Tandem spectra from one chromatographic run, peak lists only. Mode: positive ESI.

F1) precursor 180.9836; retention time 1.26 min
97.9687 / 0.09; 100.9635 / 0.07; 101.0034 / 1.00; 102.0070 / 0.12; 102.9980 / 0.16; 110.0110 / 0.08; 140.9948 / 0.08; 141.9592 / 0.13; 143.9892 / 0.08; 144.9893 / 0.08; 157.0573 / 0.08; 158.9562 / 0.09; 162.9729 / 0.19; 180.9854 / 0.15

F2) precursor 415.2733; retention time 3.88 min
128.9606 / 0.09; 140.9602 / 0.07; 176.0890 / 0.09; 176.1433 / 1.00; 177.1482 / 0.21; 203.0505 / 0.10; 272.0171 / 0.08; 317.9132 / 0.07; 334.8984 / 0.07; 339.9252 / 0.07; 362.1322 / 0.09; 395.2075 / 0.07; 413.1909 / 0.13; 415.2747 / 0.79

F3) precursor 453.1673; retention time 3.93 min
202.8747 / 0.02; 218.9780 / 0.02; 222.9067 / 0.02; 226.9093 / 0.02; 231.1321 / 0.02; 257.1555 / 0.02; 265.9035 / 0.02; 307.1783 / 0.02; 342.8856 / 0.03; 348.2578 / 0.02; 362.9318 / 0.02; 373.1838 / 0.02; 391.9264 / 0.02; 453.1693 / 1.00

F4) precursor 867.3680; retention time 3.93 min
437.1867 / 0.06; 453.1096 / 0.08; 453.1677 / 1.00; 453.2324 / 0.06; 454.1725 / 0.25; 455.1635 / 0.10; 455.2406 / 0.06; 457.2837 / 0.06; 544.8047 / 0.06; 604.7593 / 0.06; 636.7711 / 0.07; 673.2752 / 0.06; 768.7575 / 0.07; 800.6805 / 0.06

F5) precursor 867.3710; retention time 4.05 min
437.1926 / 0.04; 453.1671 / 1.00; 454.0410 / 0.01; 454.1693 / 0.26; 455.1700 / 0.15; 456.1727 / 0.02

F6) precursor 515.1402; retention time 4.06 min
204.9608 / 0.09; 209.0240 / 0.09; 243.9377 / 0.07; 368.8022 / 0.07; 386.9775 / 0.10; 415.8065 / 0.07; 437.1950 / 1.00; 437.2991 / 0.06; 437.6629 / 0.04; 438.1985 / 0.40; 439.2029 / 0.11; 440.1965 / 0.08; 446.4783 / 0.07; 455.5447 / 0.07

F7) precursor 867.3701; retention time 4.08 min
380.8237 / 0.01; 437.1940 / 0.02; 453.1673 / 1.00; 454.1702 / 0.26; 455.1653 / 0.12; 456.1698 / 0.02; 758.5163 / 0.01

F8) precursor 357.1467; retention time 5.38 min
107.0851 / 0.69; 110.0923 / 0.78; 114.0385 / 0.75; 119.0857 / 0.65; 129.0690 / 0.83; 149.1307 / 0.72; 187.8687 / 0.63; 203.0929 / 0.75; 213.1677 / 0.63; 247.1436 / 0.68; 328.2231 / 0.63; 330.8819 / 0.68; 355.2828 / 0.72; 357.1491 / 1.00

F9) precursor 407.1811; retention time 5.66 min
90.9743 / 0.08; 178.1312 / 0.07; 200.9460 / 0.08; 264.9730 / 0.07; 284.8892 / 0.09; 298.1688 / 0.09; 316.9062 / 0.07; 341.2366 / 0.10; 343.7929 / 0.08; 354.3946 / 0.07; 360.8117 / 0.07; 401.1649 / 0.08; 405.2516 / 0.08; 407.1820 / 1.00

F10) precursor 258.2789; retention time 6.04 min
101.0034 / 0.04; 175.0526 / 0.03; 179.9928 / 0.04; 189.1668 / 0.04; 210.9506 / 0.05; 215.9490 / 0.03; 216.9251 / 0.03; 218.0071 / 0.04; 226.1484 / 0.04; 234.9485 / 0.03; 240.2710 / 0.04; 256.2998 / 0.21; 258.2775 / 1.00

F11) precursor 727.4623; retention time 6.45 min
226.9482 / 0.03; 371.1716 / 0.04; 420.1806 / 0.03; 463.2698 / 0.05; 543.2955 / 0.04; 572.2578 / 0.04; 633.2396 / 0.03; 645.7366 / 0.04; 653.8796 / 0.04; 658.6826 / 0.03; 660.8298 / 0.04; 684.0071 / 0.03; 697.5712 / 0.03; 727.4559 / 1.00

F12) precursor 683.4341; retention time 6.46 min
226.9541 / 0.12; 242.9220 / 0.06; 272.9696 / 0.07; 301.1418 / 0.07; 302.1477 / 0.06; 332.1719 / 0.07; 391.2683 / 0.07; 419.1855 / 0.10; 502.8994 / 0.06; 544.7485 / 0.07; 549.9404 / 0.06; 571.8103 / 0.06; 644.3516 / 0.08; 683.4321 / 1.00

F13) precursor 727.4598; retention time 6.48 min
106.9493 / 0.04; 158.9622 / 0.04; 226.9608 / 0.04; 292.9474 / 0.04; 301.1352 / 0.04; 305.1654 / 0.04; 358.8711 / 0.04; 399.9739 / 0.06; 416.8218 / 0.04; 419.1753 / 0.06; 589.6962 / 0.05; 612.7836 / 0.04; 644.9335 / 0.06; 727.4587 / 1.00

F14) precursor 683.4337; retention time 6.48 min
132.9899 / 0.06; 246.1154 / 0.06; 276.9567 / 0.05; 301.1437 / 0.05; 323.1692 / 0.06; 331.1755 / 0.06; 403.2365 / 0.05; 408.1996 / 0.05; 428.8622 / 0.06; 468.8345 / 0.05; 597.3296 / 0.06; 613.8384 / 0.05; 619.3439 / 0.05; 683.4305 / 1.00

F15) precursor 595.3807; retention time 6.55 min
155.0630 / 0.02; 216.9214 / 0.02; 226.9455 / 0.02; 243.1249 / 0.02; 257.1397 / 0.02; 272.1618 / 0.03; 358.8034 / 0.02; 387.8749 / 0.03; 438.7740 / 0.02; 458.8687 / 0.02; 485.4022 / 0.03; 509.2698 / 0.02; 593.1913 / 0.02; 595.3808 / 1.00

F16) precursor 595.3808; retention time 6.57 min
155.0684 / 0.02; 156.0788 / 0.02; 183.0958 / 0.02; 243.1212 / 0.02; 244.1246 / 0.02; 259.1097 / 0.02; 315.1906 / 0.02; 319.1712 / 0.02; 419.1866 / 0.03; 479.7929 / 0.02; 502.8064 / 0.02; 514.8246 / 0.03; 517.1303 / 0.02; 595.3820 / 1.00

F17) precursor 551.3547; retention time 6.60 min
128.0425 / 0.02; 132.9901 / 0.02; 161.0560 / 0.02; 171.0627 / 0.02; 216.0941 / 0.02; 225.1113 / 0.02; 271.1810 / 0.02; 305.8545 / 0.02; 379.8849 / 0.02; 425.2144 / 0.02; 465.2433 / 0.04; 504.9731 / 0.02; 539.0140 / 0.02; 551.3565 / 1.00

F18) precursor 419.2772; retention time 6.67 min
171.0858 / 0.03; 226.9513 / 0.03; 258.8978 / 0.03; 293.1381 / 0.04; 308.8618 / 0.03; 313.1616 / 0.03; 319.1630 / 0.03; 333.1698 / 0.05; 337.8551 / 0.03; 357.1575 / 0.03; 399.2417 / 0.04; 405.2652 / 0.03; 412.8369 / 0.03; 419.2753 / 1.00

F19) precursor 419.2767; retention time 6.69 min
103.9794 / 0.01; 149.0188 / 0.01; 187.0785 / 0.02; 188.1007 / 0.01; 201.0841 / 0.02; 201.2535 / 0.01; 203.1752 / 0.01; 227.1042 / 0.01; 293.1346 / 0.01; 319.1678 / 0.02; 367.9425 / 0.01; 370.8268 / 0.01; 374.3304 / 0.02; 419.2767 / 1.00

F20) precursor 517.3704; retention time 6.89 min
229.8994 / 0.05; 243.9254 / 0.05; 270.3163 / 0.06; 311.9409 / 0.05; 396.8996 / 0.05; 433.2881 / 0.06; 447.8717 / 0.07; 453.1649 / 0.05; 467.8010 / 0.07; 511.1682 / 0.05; 517.3735 / 1.00

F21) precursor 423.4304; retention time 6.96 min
140.1176 / 0.06; 140.1429 / 0.14; 226.9468 / 0.07; 227.0739 / 0.06; 244.1456 / 0.05; 288.9354 / 0.06; 321.1574 / 0.05; 362.8820 / 0.05; 393.1403 / 0.05; 400.0329 / 0.05; 405.3769 / 0.05; 410.2684 / 0.05; 421.1926 / 0.05; 423.4309 / 1.00

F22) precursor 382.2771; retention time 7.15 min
95.0859 / 0.07; 129.0713 / 0.08; 149.1355 / 0.08; 165.0611 / 0.07; 175.1473 / 0.06; 227.1426 / 0.07; 259.1732 / 0.06; 303.8350 / 0.08; 335.0293 / 0.06; 338.1806 / 0.07; 351.2614 / 0.08; 379.8299 / 0.11; 380.2684 / 0.08; 382.2744 / 1.00

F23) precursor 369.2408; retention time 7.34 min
120.0935 / 0.12; 194.9813 / 0.07; 197.0628 / 0.07; 256.9767 / 0.10; 257.1203 / 0.11; 270.3160 / 0.09; 288.9176 / 0.07; 291.1547 / 0.09; 326.0808 / 0.11; 346.1919 / 0.10; 354.3756 / 0.08; 367.2173 / 0.07; 369.2392 / 1.00

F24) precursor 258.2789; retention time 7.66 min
111.1200 / 0.07; 120.0084 / 0.06; 147.1153 / 0.06; 149.0553 / 0.06; 180.7973 / 0.06; 197.0012 / 0.07; 197.8850 / 0.06; 215.2124 / 0.07; 220.1249 / 0.06; 225.8789 / 0.06; 251.0322 / 0.06; 251.8212 / 0.09; 256.2630 / 0.09; 258.2787 / 1.00

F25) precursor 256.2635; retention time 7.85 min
107.9706 / 0.05; 139.9907 / 0.06; 169.9813 / 0.05; 171.0312 / 0.05; 184.9558 / 0.06; 189.1313 / 0.05; 195.9219 / 0.06; 214.9237 / 0.09; 217.0883 / 0.06; 219.1165 / 0.07; 223.1326 / 0.06; 225.0364 / 0.07; 234.9208 / 0.07; 256.2647 / 1.00

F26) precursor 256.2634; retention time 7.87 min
102.1147 / 0.02; 130.1250 / 0.02; 135.1192 / 0.02; 157.0100 / 0.02; 172.1628 / 0.02; 174.1375 / 0.02; 178.9451 / 0.02; 191.1816 / 0.02; 195.1371 / 0.02; 208.0498 / 0.02; 214.0173 / 0.02; 214.9150 / 0.02; 250.9380 / 0.02; 256.2645 / 1.00

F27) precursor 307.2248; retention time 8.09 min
123.1135 / 0.05; 133.0956 / 0.04; 135.1146 / 0.05; 172.0270 / 0.04; 187.1467 / 0.05; 194.1014 / 0.06; 246.1404 / 0.05; 246.1779 / 0.04; 260.2865 / 0.07; 261.0416 / 0.04; 279.1571 / 0.05; 305.1587 / 0.08; 305.2057 / 0.06; 307.2240 / 1.00

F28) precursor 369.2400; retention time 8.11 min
174.8999 / 0.06; 215.1805 / 0.06; 237.1620 / 0.07; 238.1439 / 0.06; 245.0829 / 0.06; 256.2752 / 0.07; 285.2755 / 0.06; 301.1765 / 0.06; 321.1114 / 0.06; 341.2658 / 0.07; 353.2974 / 0.06; 367.2374 / 0.09; 367.2938 / 0.06; 369.2400 / 1.00

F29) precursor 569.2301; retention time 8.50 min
134.0939 / 0.04; 220.9301 / 0.06; 226.9568 / 0.11; 235.1374 / 0.04; 254.2815 / 0.04; 284.0970 / 0.05; 294.9319 / 0.04; 328.9156 / 0.04; 362.9286 / 0.05; 430.9075 / 0.06; 435.8686 / 0.04; 461.3702 / 0.04; 538.7731 / 0.04; 569.2302 / 1.00

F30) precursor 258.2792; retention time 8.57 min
108.0286 / 0.06; 113.0589 / 0.07; 131.1124 / 0.08; 151.1111 / 0.06; 156.8879 / 0.08; 180.9610 / 0.09; 214.0611 / 0.06; 214.9181 / 0.06; 250.9414 / 0.06; 251.0612 / 0.06; 256.2665 / 0.12; 256.2991 / 0.24; 258.2776 / 1.00

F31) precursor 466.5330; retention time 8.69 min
228.1585 / 0.06; 238.9527 / 0.07; 268.3011 / 0.06; 329.1000 / 0.06; 365.1439 / 0.04; 386.9935 / 0.06; 425.1528 / 0.07; 435.7401 / 0.08; 463.3135 / 0.10; 463.7721 / 0.07; 464.2780 / 0.07; 464.3509 / 0.06; 466.5332 / 1.00

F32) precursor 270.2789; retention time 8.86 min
92.9438 / 0.04; 140.1083 / 0.03; 147.1226 / 0.03; 156.1356 / 0.03; 186.8063 / 0.04; 190.0821 / 0.04; 207.1720 / 0.04; 214.1102 / 0.03; 229.0819 / 0.04; 229.2155 / 0.05; 231.1289 / 0.03; 235.1860 / 0.04; 270.2798 / 1.00

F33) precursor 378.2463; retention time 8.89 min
114.0386 / 0.07; 196.1727 / 0.07; 200.0751 / 0.07; 237.1499 / 0.07; 295.1931 / 0.21; 300.9902 / 0.07; 304.2100 / 0.16; 305.2126 / 0.07; 313.2024 / 0.19; 331.2114 / 0.15; 332.2061 / 0.28; 333.2054 / 0.12; 351.2141 / 0.07; 378.2462 / 1.00

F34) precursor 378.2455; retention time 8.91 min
154.0700 / 0.02; 179.0693 / 0.02; 252.1386 / 0.02; 295.1956 / 0.06; 301.2079 / 0.02; 304.2086 / 0.05; 305.2151 / 0.02; 331.2104 / 0.02; 332.2029 / 0.14; 333.2066 / 0.04; 334.2052 / 0.02; 350.2144 / 0.04; 376.2521 / 0.02; 378.2458 / 1.00

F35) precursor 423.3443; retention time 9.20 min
134.9967 / 0.05; 228.1374 / 0.05; 270.2509 / 0.05; 288.9200 / 0.07; 289.9372 / 0.04; 305.1621 / 0.05; 313.2077 / 0.05; 357.1503 / 0.07; 364.3630 / 0.04; 421.2301 / 0.13; 423.3447 / 1.00

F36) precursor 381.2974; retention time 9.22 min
109.1022 / 0.04; 127.1145 / 0.02; 158.9663 / 0.03; 239.2373 / 0.02; 266.8002 / 0.02; 320.1744 / 0.03; 321.2758 / 0.02; 365.3410 / 0.02; 367.1873 / 0.02; 378.2455 / 0.08; 378.2858 / 0.02; 378.7921 / 0.03; 379.2495 / 0.08; 381.2984 / 1.00

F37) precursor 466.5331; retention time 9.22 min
111.1139 / 0.05; 170.9793 / 0.04; 226.9533 / 0.03; 270.3163 / 0.08; 295.1933 / 0.03; 383.1580 / 0.04; 400.3603 / 0.03; 403.1368 / 0.03; 418.2943 / 0.03; 419.1821 / 0.04; 424.1929 / 0.04; 436.9581 / 0.03; 463.2948 / 0.03; 466.5343 / 1.00

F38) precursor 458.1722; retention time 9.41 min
101.0387 / 0.03; 158.9787 / 0.03; 180.0845 / 0.03; 227.1438 / 0.03; 306.8969 / 0.03; 350.2150 / 0.04; 364.2268 / 0.07; 365.2364 / 0.03; 371.1599 / 0.04; 378.2454 / 0.03; 379.2550 / 0.04; 381.2880 / 0.03; 456.2655 / 0.03; 458.1717 / 1.00

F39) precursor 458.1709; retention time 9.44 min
107.0707 / 0.05; 134.9942 / 0.04; 180.0889 / 0.04; 187.0050 / 0.05; 193.1680 / 0.11; 227.1510 / 0.09; 350.2056 / 0.06; 364.2300 / 0.07; 376.1579 / 0.04; 401.2292 / 0.06; 402.2297 / 0.05; 434.2079 / 0.06; 456.2704 / 0.09; 458.1727 / 1.00

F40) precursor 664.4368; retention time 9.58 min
226.9468 / 0.09; 353.3163 / 0.05; 399.2042 / 0.05; 430.9148 / 0.05; 481.3062 / 0.05; 516.7766 / 0.05; 534.7891 / 0.05; 573.9022 / 0.06; 598.0775 / 0.05; 653.4427 / 0.05; 653.9521 / 0.05; 661.4725 / 0.09; 662.4679 / 0.05; 664.4392 / 1.00

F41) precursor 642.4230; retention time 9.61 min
158.9636 / 0.11; 333.2902 / 0.07; 335.3171 / 0.07; 371.1622 / 0.07; 447.3405 / 0.08; 507.1413 / 0.16; 575.1254 / 0.06; 576.1257 / 0.07; 625.7394 / 0.07; 638.8466 / 0.07; 639.4038 / 0.07; 639.9498 / 0.11; 640.3965 / 0.13; 642.4220 / 1.00

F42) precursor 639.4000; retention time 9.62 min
226.9562 / 0.73; 230.9292 / 0.51; 264.9274 / 0.52; 357.9174 / 0.46; 421.3032 / 0.62; 439.3197 / 0.54; 452.2411 / 0.51; 483.3820 / 0.46; 498.8989 / 0.45; 569.3573 / 1.00; 631.3780 / 0.63; 637.4082 / 0.58; 637.6483 / 0.50; 639.4072 / 0.81

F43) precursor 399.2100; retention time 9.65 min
107.9685 / 0.06; 210.0927 / 0.05; 225.1799 / 0.06; 269.8616 / 0.05; 283.2605 / 0.05; 311.2979 / 0.06; 331.8460 / 0.07; 357.1458 / 0.07; 358.1665 / 0.05; 396.2015 / 0.06; 396.4542 / 0.18; 397.1450 / 0.05; 397.3344 / 0.07; 399.2116 / 1.00

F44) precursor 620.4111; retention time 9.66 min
135.0545 / 0.07; 177.1101 / 0.07; 265.1781 / 0.07; 324.2400 / 0.06; 358.7619 / 0.06; 435.2000 / 0.06; 507.1935 / 0.07; 579.0107 / 0.07; 609.9099 / 0.07; 617.4152 / 0.09; 617.7404 / 0.07; 617.9149 / 0.07; 618.4141 / 0.08; 620.4091 / 1.00

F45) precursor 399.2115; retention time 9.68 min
107.9705 / 0.06; 133.0885 / 0.06; 156.1332 / 0.05; 227.9807 / 0.05; 260.9352 / 0.07; 299.1626 / 0.08; 313.8803 / 0.08; 317.1682 / 0.06; 356.1612 / 0.06; 357.1487 / 0.06; 369.2645 / 0.07; 378.9848 / 0.07; 396.4496 / 0.08; 399.2100 / 1.00

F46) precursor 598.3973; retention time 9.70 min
195.1424 / 0.03; 226.9524 / 0.03; 275.8446 / 0.03; 276.1555 / 0.03; 313.1825 / 0.04; 333.2357 / 0.03; 442.8811 / 0.04; 518.1978 / 0.03; 561.5530 / 0.03; 587.3932 / 0.05; 595.3774 / 0.12; 595.9131 / 0.08; 596.3788 / 0.04; 598.3964 / 1.00

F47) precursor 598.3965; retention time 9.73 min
220.9411 / 0.08; 363.2620 / 0.07; 371.1529 / 0.07; 396.9031 / 0.07; 447.9054 / 0.07; 524.4059 / 0.06; 527.3087 / 0.07; 550.0906 / 0.07; 563.8624 / 0.07; 595.3701 / 0.17; 595.4221 / 0.10; 596.3802 / 0.09; 596.4185 / 0.09; 598.3988 / 1.00

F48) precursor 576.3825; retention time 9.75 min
288.9248 / 0.05; 371.1584 / 0.13; 402.8093 / 0.05; 424.8957 / 0.07; 439.7544 / 0.06; 440.1480 / 0.08; 492.9826 / 0.05; 507.1490 / 0.06; 546.8094 / 0.06; 566.3940 / 0.06; 573.4060 / 0.08; 573.7549 / 0.06; 574.4071 / 0.06; 576.3853 / 1.00

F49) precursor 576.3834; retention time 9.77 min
180.9879 / 0.03; 232.1321 / 0.03; 277.1758 / 0.03; 288.9352 / 0.05; 371.1595 / 0.06; 439.1523 / 0.03; 440.1513 / 0.04; 496.2719 / 0.03; 565.4048 / 0.03; 565.8942 / 0.06; 573.8221 / 0.03; 573.9050 / 0.09; 574.4148 / 0.05; 576.3869 / 1.00

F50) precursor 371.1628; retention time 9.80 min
203.9733 / 0.04; 220.9292 / 0.06; 227.1254 / 0.04; 255.2283 / 0.04; 307.7019 / 0.04; 327.0771 / 0.06; 350.2740 / 0.05; 359.2408 / 0.05; 368.4286 / 0.05; 369.2490 / 0.05; 369.2941 / 0.05; 369.4174 / 0.04; 369.4459 / 0.05; 371.1626 / 1.00

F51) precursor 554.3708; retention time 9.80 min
133.0864 / 0.09; 175.0922 / 0.08; 357.1501 / 0.08; 390.3285 / 0.09; 459.3377 / 0.08; 485.7836 / 0.09; 507.5925 / 0.11; 508.9431 / 0.08; 550.2119 / 0.14; 551.3739 / 0.15; 551.5666 / 0.09; 552.3406 / 0.08; 552.7575 / 0.09; 554.3709 / 1.00

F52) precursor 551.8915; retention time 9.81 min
243.9347 / 0.63; 273.0950 / 0.51; 287.1917 / 0.77; 341.3654 / 0.61; 352.1464 / 0.62; 367.7519 / 0.51; 371.1529 / 0.50; 390.1476 / 0.57; 483.3214 / 0.57; 518.9916 / 0.56; 543.3751 / 1.00; 545.3998 / 0.68; 550.3193 / 0.54; 551.8973 / 0.73

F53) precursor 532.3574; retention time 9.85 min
188.1038 / 0.03; 226.9523 / 0.05; 259.9176 / 0.03; 382.3031 / 0.03; 399.1867 / 0.03; 437.2206 / 0.03; 498.2956 / 0.03; 518.1174 / 0.03; 521.3672 / 0.04; 522.3710 / 0.04; 529.3671 / 0.03; 530.3815 / 0.06; 530.5212 / 0.04; 532.3582 / 1.00

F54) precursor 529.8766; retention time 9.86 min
107.1141 / 0.66; 133.0865 / 0.69; 232.1351 / 0.74; 236.9235 / 0.65; 243.9415 / 0.60; 358.2610 / 0.69; 395.8454 / 0.71; 464.9174 / 0.69; 465.2152 / 1.00; 475.2219 / 0.76; 518.8924 / 0.69; 525.9983 / 0.71; 526.3087 / 0.76; 527.1949 / 0.93

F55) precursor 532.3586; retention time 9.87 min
226.9558 / 0.02; 262.8782 / 0.03; 342.6947 / 0.03; 465.2201 / 0.06; 510.5346 / 0.03; 511.2094 / 0.03; 521.8672 / 0.05; 529.3177 / 0.04; 529.8842 / 0.03; 530.2889 / 0.03; 530.3210 / 0.02; 530.3854 / 0.06; 530.5340 / 0.06; 532.3588 / 1.00

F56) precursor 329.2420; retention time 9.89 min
107.9670 / 0.04; 123.9431 / 0.04; 173.0415 / 0.05; 212.2305 / 0.04; 267.2723 / 0.04; 268.2726 / 0.05; 269.2833 / 0.04; 285.2805 / 0.07; 286.2820 / 0.22; 291.1517 / 0.08; 323.0692 / 0.05; 326.3904 / 0.05; 327.1770 / 0.05; 329.2421 / 1.00

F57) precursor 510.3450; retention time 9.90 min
247.0563 / 0.04; 254.1453 / 0.04; 290.1304 / 0.04; 330.2564 / 0.04; 333.1781 / 0.04; 371.1591 / 0.06; 439.1460 / 0.09; 441.1537 / 0.04; 474.3196 / 0.05; 499.3503 / 0.08; 507.3050 / 0.05; 508.3244 / 0.05; 508.5774 / 0.19; 510.3435 / 1.00

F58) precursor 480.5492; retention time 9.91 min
169.0434 / 0.07; 220.1195 / 0.08; 232.0778 / 0.06; 265.1449 / 0.07; 371.1639 / 0.11; 372.1715 / 0.07; 406.2399 / 0.06; 433.1888 / 0.07; 451.3196 / 0.06; 477.3456 / 0.06; 478.2375 / 0.07; 478.7798 / 0.07; 478.8122 / 0.06; 480.5510 / 1.00

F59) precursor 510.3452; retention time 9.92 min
133.0857 / 0.03; 254.1325 / 0.02; 288.9213 / 0.02; 344.1289 / 0.02; 373.2129 / 0.04; 397.2322 / 0.02; 439.1450 / 0.02; 499.3456 / 0.03; 499.8456 / 0.02; 500.3495 / 0.02; 507.3188 / 0.02; 508.3310 / 0.02; 508.5812 / 0.19; 510.3450 / 1.00

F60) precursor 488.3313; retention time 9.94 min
146.1131 / 0.07; 280.1959 / 0.07; 343.2437 / 0.06; 361.0201 / 0.07; 411.3265 / 0.07; 419.1743 / 0.08; 465.2221 / 0.06; 469.3136 / 0.06; 477.8506 / 0.07; 485.2868 / 0.08; 485.3773 / 0.08; 485.7969 / 0.06; 485.8649 / 0.13; 488.3308 / 1.00

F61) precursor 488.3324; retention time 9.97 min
219.1167 / 0.07; 254.1419 / 0.07; 314.2407 / 0.08; 342.6944 / 0.06; 351.2024 / 0.12; 365.1477 / 0.08; 373.1613 / 0.07; 442.1933 / 0.07; 451.1465 / 0.11; 458.9073 / 0.07; 477.3383 / 0.10; 477.8427 / 0.08; 485.3139 / 0.06; 488.3328 / 1.00

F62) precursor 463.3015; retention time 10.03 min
107.9677 / 0.47; 241.0494 / 0.33; 243.9421 / 0.51; 329.2317 / 0.33; 365.1461 / 0.34; 375.3636 / 0.38; 383.1699 / 0.42; 397.2364 / 0.33; 429.2501 / 0.36; 455.8596 / 0.39; 460.2940 / 0.64; 461.1869 / 0.33; 461.3058 / 0.53; 463.2998 / 1.00

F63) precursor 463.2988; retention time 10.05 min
158.9664 / 0.38; 171.1226 / 0.24; 195.0817 / 0.22; 226.9504 / 0.25; 243.9691 / 0.32; 306.8997 / 0.24; 308.8938 / 0.22; 343.1884 / 0.26; 385.1791 / 0.25; 415.1337 / 0.31; 415.2107 / 0.23; 423.2620 / 0.25; 460.2967 / 0.35; 463.3035 / 1.00

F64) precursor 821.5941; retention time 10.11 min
175.9627 / 0.08; 205.1580 / 0.07; 226.9505 / 0.06; 273.1777 / 0.08; 282.0716 / 0.06; 344.9017 / 0.07; 372.1666 / 0.06; 379.9218 / 0.07; 457.3146 / 0.06; 519.9453 / 0.08; 532.5511 / 0.06; 549.8256 / 0.07; 787.4465 / 0.08; 821.5952 / 1.00

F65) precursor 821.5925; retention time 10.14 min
226.9469 / 0.15; 347.1778 / 0.07; 373.7300 / 0.07; 397.2280 / 0.07; 416.8746 / 0.07; 479.1777 / 0.07; 482.2060 / 0.08; 589.8169 / 0.09; 682.7955 / 0.07; 685.6277 / 0.07; 711.9009 / 0.07; 818.4963 / 0.07; 818.6443 / 0.08; 821.5916 / 1.00

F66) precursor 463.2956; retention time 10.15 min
205.0064 / 0.32; 220.1399 / 0.35; 220.9350 / 0.32; 233.9091 / 0.39; 242.9191 / 0.38; 244.9365 / 0.35; 259.9117 / 0.41; 269.8811 / 0.32; 304.0468 / 0.34; 346.7811 / 0.35; 371.0300 / 0.34; 387.1537 / 0.32; 409.1611 / 0.34; 463.2982 / 1.00

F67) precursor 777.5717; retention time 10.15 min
220.9409 / 0.07; 288.9196 / 0.07; 371.1597 / 0.15; 399.2105 / 0.10; 401.2043 / 0.09; 424.8979 / 0.10; 430.9295 / 0.07; 489.2286 / 0.07; 536.5809 / 0.08; 639.1137 / 0.08; 664.7502 / 0.07; 773.4885 / 0.08; 774.8927 / 0.07; 777.5690 / 1.00

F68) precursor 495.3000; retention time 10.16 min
134.0962 / 0.01; 226.9525 / 0.02; 288.9305 / 0.03; 377.2820 / 0.01; 425.1339 / 0.01; 430.9087 / 0.01; 455.1236 / 0.02; 456.1368 / 0.01; 457.1267 / 0.02; 492.5487 / 0.01; 493.2088 / 0.01; 493.3117 / 0.03; 493.5513 / 0.03; 495.2997 / 1.00

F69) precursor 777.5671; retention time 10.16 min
305.1895 / 0.06; 369.1690 / 0.05; 371.1687 / 0.09; 379.9387 / 0.07; 390.2102 / 0.05; 413.2617 / 0.08; 413.2979 / 0.05; 457.2453 / 0.07; 465.2256 / 0.05; 479.2428 / 0.05; 651.8611 / 0.06; 774.8704 / 0.06; 775.8718 / 0.06; 777.5684 / 1.00

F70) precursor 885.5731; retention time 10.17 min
226.9484 / 0.12; 410.4688 / 0.13; 413.2638 / 0.27; 414.2649 / 0.24; 415.1830 / 0.19; 430.9252 / 0.09; 471.7520 / 0.08; 476.1239 / 0.08; 492.4783 / 0.08; 495.2971 / 1.00; 496.3036 / 0.34; 499.3126 / 0.08; 822.5990 / 0.08; 885.5795 / 0.14

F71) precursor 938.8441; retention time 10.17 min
218.1099 / 0.06; 226.9462 / 0.13; 311.9259 / 0.06; 362.9431 / 0.06; 374.8928 / 0.07; 381.9120 / 0.06; 413.2561 / 0.07; 447.8965 / 0.06; 465.2084 / 0.06; 466.5317 / 1.00; 467.5347 / 0.19; 468.5346 / 0.07; 550.1974 / 0.06; 611.1486 / 0.06

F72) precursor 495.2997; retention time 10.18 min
219.0041 / 0.01; 226.9531 / 0.03; 288.9232 / 0.01; 383.2165 / 0.01; 399.2051 / 0.01; 425.1323 / 0.01; 455.1292 / 0.03; 457.1241 / 0.02; 458.1287 / 0.01; 492.2978 / 0.01; 492.5454 / 0.01; 493.3193 / 0.02; 493.5508 / 0.01; 495.3004 / 1.00

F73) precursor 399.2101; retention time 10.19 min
125.9543 / 0.03; 226.9575 / 0.03; 228.2787 / 0.03; 253.2006 / 0.05; 274.9367 / 0.03; 299.1665 / 0.03; 312.9294 / 0.04; 315.0879 / 0.05; 335.2083 / 0.03; 346.0997 / 0.04; 352.1913 / 0.03; 357.1378 / 0.05; 397.1981 / 0.04; 399.2101 / 1.00

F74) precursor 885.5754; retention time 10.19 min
161.0181 / 0.10; 310.2033 / 0.10; 371.1592 / 0.10; 410.4731 / 0.25; 413.2662 / 0.35; 414.2695 / 0.20; 415.1906 / 0.21; 417.1919 / 0.09; 465.2518 / 0.11; 495.2982 / 1.00; 496.2986 / 0.32; 536.3416 / 0.09; 736.8251 / 0.10; 882.5985 / 0.20

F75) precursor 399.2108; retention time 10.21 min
137.0836 / 0.05; 269.8648 / 0.05; 320.2848 / 0.03; 329.2436 / 0.10; 332.2123 / 0.04; 357.1496 / 0.06; 358.1486 / 0.13; 397.2520 / 0.04; 397.2895 / 0.04; 397.4702 / 0.05; 399.2107 / 1.00

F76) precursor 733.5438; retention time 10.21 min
116.0517 / 0.08; 158.9638 / 0.18; 243.9409 / 0.07; 244.9585 / 0.07; 259.1190 / 0.08; 279.0840 / 0.09; 283.9729 / 0.07; 343.1369 / 0.07; 399.2148 / 0.22; 430.9256 / 0.11; 433.2797 / 0.09; 463.1848 / 0.08; 669.8508 / 0.08; 733.5406 / 1.00

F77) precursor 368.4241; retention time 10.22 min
98.0727 / 0.18; 123.0584 / 0.21; 150.0851 / 0.18; 184.8921 / 0.21; 254.8564 / 0.16; 268.9828 / 0.22; 283.2523 / 0.16; 309.0020 / 0.21; 326.2464 / 0.18; 327.2070 / 0.20; 328.2122 / 0.17; 350.2659 / 0.19; 368.4236 / 1.00

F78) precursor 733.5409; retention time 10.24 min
184.8881 / 0.06; 195.1453 / 0.06; 226.9532 / 0.07; 302.0960 / 0.09; 321.2007 / 0.07; 385.1836 / 0.07; 399.2148 / 0.14; 499.0904 / 0.06; 525.3038 / 0.06; 532.8897 / 0.09; 699.3280 / 0.06; 699.4602 / 0.06; 730.4687 / 0.06; 733.5433 / 1.00

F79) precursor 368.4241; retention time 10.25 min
65.9142 / 0.23; 84.9550 / 0.21; 116.0602 / 0.28; 242.8757 / 0.18; 245.1328 / 0.24; 252.7603 / 0.17; 329.1102 / 0.16; 329.2355 / 0.28; 331.1573 / 0.18; 352.3591 / 0.17; 366.1453 / 0.17; 368.4235 / 1.00

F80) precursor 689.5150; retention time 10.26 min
362.9208 / 0.12; 373.1381 / 0.08; 385.2375 / 0.09; 410.4710 / 0.08; 464.8828 / 0.08; 470.1890 / 0.08; 484.9551 / 0.09; 574.7565 / 0.09; 599.6852 / 0.08; 649.2324 / 0.08; 686.4473 / 0.19; 686.9839 / 0.08; 687.4395 / 0.08; 689.5177 / 1.00

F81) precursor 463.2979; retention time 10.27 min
171.0834 / 0.75; 175.9624 / 0.88; 232.0865 / 0.90; 235.1346 / 0.78; 241.1482 / 1.00; 243.9348 / 0.81; 262.9457 / 0.78; 341.3104 / 0.81; 389.2402 / 0.85; 397.1094 / 0.93; 398.1770 / 0.76; 423.1606 / 0.73; 424.1422 / 0.85; 460.1786 / 0.92

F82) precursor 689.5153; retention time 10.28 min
107.9645 / 0.07; 158.9665 / 0.13; 160.9804 / 0.08; 200.9632 / 0.08; 220.9325 / 0.09; 269.8554 / 0.08; 275.0724 / 0.10; 371.1764 / 0.10; 410.3146 / 0.08; 451.3835 / 0.08; 509.6985 / 0.08; 657.4337 / 0.07; 661.4612 / 0.07; 689.5169 / 1.00

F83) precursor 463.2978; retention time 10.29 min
107.9666 / 0.34; 116.0497 / 0.34; 158.9665 / 0.34; 223.0379 / 0.34; 226.9503 / 0.33; 243.9403 / 0.50; 246.8627 / 0.29; 261.0903 / 0.35; 296.9951 / 0.37; 353.2646 / 0.31; 360.1699 / 0.34; 442.1956 / 0.36; 443.1671 / 0.33; 463.2965 / 1.00

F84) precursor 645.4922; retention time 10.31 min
149.0216 / 0.06; 184.8862 / 0.07; 226.9563 / 0.09; 284.2896 / 0.08; 295.9394 / 0.06; 342.8786 / 0.07; 362.3372 / 0.07; 371.1595 / 0.08; 442.8777 / 0.09; 507.1378 / 0.10; 576.3848 / 0.06; 642.4075 / 0.07; 642.9249 / 0.11; 645.4918 / 1.00

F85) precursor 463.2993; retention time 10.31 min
91.0788 / 0.26; 152.9664 / 0.30; 226.9483 / 0.42; 242.2793 / 0.23; 242.9267 / 0.33; 261.9108 / 0.23; 275.2174 / 0.23; 399.2183 / 0.24; 401.1630 / 0.22; 428.2363 / 0.23; 442.1576 / 0.24; 461.2845 / 0.45; 461.7683 / 0.23; 463.3019 / 1.00

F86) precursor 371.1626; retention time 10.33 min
158.1667 / 0.03; 179.1447 / 0.03; 220.9291 / 0.04; 288.9214 / 0.03; 301.1006 / 0.03; 304.8990 / 0.03; 305.8785 / 0.03; 338.0674 / 0.03; 368.2403 / 0.06; 368.4231 / 0.06; 369.2960 / 0.06; 369.3830 / 0.04; 369.4276 / 0.08; 371.1635 / 1.00

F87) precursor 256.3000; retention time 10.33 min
120.9939 / 0.06; 122.0602 / 0.05; 147.0889 / 0.05; 155.1426 / 0.05; 190.1729 / 0.06; 195.1037 / 0.05; 195.1398 / 0.05; 231.1715 / 0.08; 241.1480 / 0.05; 256.2994 / 1.00

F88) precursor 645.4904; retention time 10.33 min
116.0517 / 0.06; 218.9132 / 0.07; 226.9530 / 0.08; 227.9659 / 0.06; 316.9877 / 0.06; 371.1874 / 0.14; 387.2163 / 0.06; 410.2771 / 0.07; 419.1737 / 0.06; 507.1513 / 0.09; 582.7617 / 0.06; 642.4371 / 0.10; 643.4634 / 0.07; 645.4915 / 1.00

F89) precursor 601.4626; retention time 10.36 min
172.1129 / 0.07; 304.1610 / 0.08; 327.9017 / 0.09; 362.2417 / 0.07; 375.9994 / 0.08; 397.0967 / 0.08; 464.9034 / 0.08; 465.3412 / 0.07; 502.3545 / 0.09; 598.3917 / 0.19; 598.8781 / 0.07; 599.3440 / 0.07; 599.4457 / 0.07; 601.4655 / 1.00

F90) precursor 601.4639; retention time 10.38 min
226.9506 / 0.09; 328.9156 / 0.07; 362.9221 / 0.09; 397.1607 / 0.05; 417.9034 / 0.05; 447.8925 / 0.05; 447.9220 / 0.08; 462.8035 / 0.06; 500.6613 / 0.08; 566.9052 / 0.05; 598.4012 / 0.09; 598.8955 / 0.08; 599.3936 / 0.06; 601.4635 / 1.00

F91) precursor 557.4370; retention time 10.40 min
184.8882 / 0.07; 226.9513 / 0.08; 285.1412 / 0.08; 424.9062 / 0.08; 427.3549 / 0.09; 464.5134 / 0.09; 487.2361 / 0.10; 497.1582 / 0.08; 554.3767 / 0.18; 554.5647 / 0.09; 554.8740 / 0.12; 555.3793 / 0.08; 555.8398 / 0.08; 557.4404 / 1.00

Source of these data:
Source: Cyanobacteria
Acquired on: maXis
Preparation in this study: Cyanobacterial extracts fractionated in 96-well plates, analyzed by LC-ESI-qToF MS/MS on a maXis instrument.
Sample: method: LC-ESI-qToF MS/MS, maXis
Dataset: Cyanobacteria
